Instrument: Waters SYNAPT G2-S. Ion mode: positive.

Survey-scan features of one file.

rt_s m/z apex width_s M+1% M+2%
174 239.173 2.7e2 3 - -
174 213.890 2.4e2 5 - -
174 382.832 2.2e2 5 - -
174 188.936 1.4e2 5 - -
174 125.985 1.2e2 7 - -
174 98.969 9.5e1 8 - -
174 170.095 8.9e1 4 - -
175 173.959 1.2e2 4 - -
175 443.157 1.2e2 3 - -
176 158.960 4.2e2 14 - -
176 191.932 2.4e2 22 - -
176 110.960 1.7e2 7 - -
176 413.261 1.1e2 5 - -
176 192.928 8.7e1 8 - -
176 177.125 1.5e2 5 - -
176 96.971 1.4e2 6 - -
176 773.210 7.5e1 5 - -
177 280.095 4.4e2 11 - -
177 201.953 2.7e2 9 - -
177 241.880 2.1e2 9 - -
177 258.885 2.1e2 12 - -
177 275.876 2.0e2 5 - -
177 102.013 1.9e2 5 - -
177 220.871 1.8e2 5 - -
177 156.041 1.4e2 6 - -
177 250.898 9.8e1 8 - -
178 315.311 3.2e2 3 - -
178 268.909 3.2e2 7 - -
178 301.074 1.3e2 11 - -
178 108.960 9.9e1 8 - -
178 237.050 6.4e2 3 - -
178 452.171 4.1e2 3 - -
178 201.885 2.9e2 5 - -
178 114.971 2.0e2 5 - -
178 166.956 1.7e2 5 - -
179 112.111 3.7e2 4 - -
179 100.956 2.8e2 4 - -
179 251.211 1.9e2 5 - -
179 195.928 1.6e2 5 - -
179 131.929 1.4e2 17 - -
180 161.147 7.7e2 3 36 -
180 129.137 4.6e2 4 - -
180 203.221 4.2e2 4 - -
180 376.229 2.9e2 3 - -
180 169.661 2.5e2 4 - -
180 219.054 1.2e2 5 - -
180 153.910 1.2e2 4 - -
180 214.915 8.8e1 16 - -
181 147.132 6.5e2 3 - -
181 223.905 2.0e2 14 - -
181 111.968 1.4e2 12 - -
181 309.935 1.4e2 6 - -
181 101.965 1.3e2 6 - -
182 409.194 3.6e2 3 - -
182 270.889 2.5e2 8 - -
182 71.929 1.6e2 55 - -
182 146.059 1.4e2 4 - -
182 168.916 1.4e2 6 - -
182 188.939 9.3e1 5 - -
182 117.958 8.8e1 15 - -
182 130.049 3.2e2 4 - -
182 137.963 2.5e2 21 - -
182 262.855 1.6e2 21 - -
182 98.973 1.2e2 9 - -
183 72.080 8.2e2 6 - -
183 135.043 5.0e2 4 - -
183 221.128 4.9e2 4 - -
183 177.947 3.9e2 7 - -
183 427.159 3.4e2 4 - -
183 307.088 2.8e2 6 - -
183 233.079 2.2e2 12 - -
183 195.120 2.0e2 14 - -
183 98.984 1.5e2 19 - -
183 469.141 1.1e2 6 - -
185 220.117 5.4e2 6 - -
185 231.082 1.5e2 5 - -
185 199.178 1.4e2 13 - -
185 127.038 1.4e2 7 - -
185 315.313 1.2e2 4 - -
185 161.094 7.3e1 6 - -
186 275.886 2.3e2 10 - -
187 446.247 1.6e2 8 - -
188 218.867 1.6e2 13 - -
189 112.112 1.0e3 4 - -
189 125.096 3.4e2 7 - -
189 133.619 3.0e2 6 - -
189 349.292 2.4e2 6 - -
189 281.840 2.0e2 17 - -
189 156.889 1.8e2 8 - -
190 84.080 6.8e2 6 - -
190 147.634 6.0e2 4 - -
190 110.960 9.7e1 11 - -
191 238.106 4.9e2 6 - -
191 170.096 1.1e2 14 - -
191 234.896 1.1e2 18 - -
194 284.195 7.4e2 7 - -
194 149.022 3.5e2 8 - -
194 201.072 2.9e2 15 - -
194 954.345 2.8e2 4 - -
194 220.873 2.3e2 14 - -
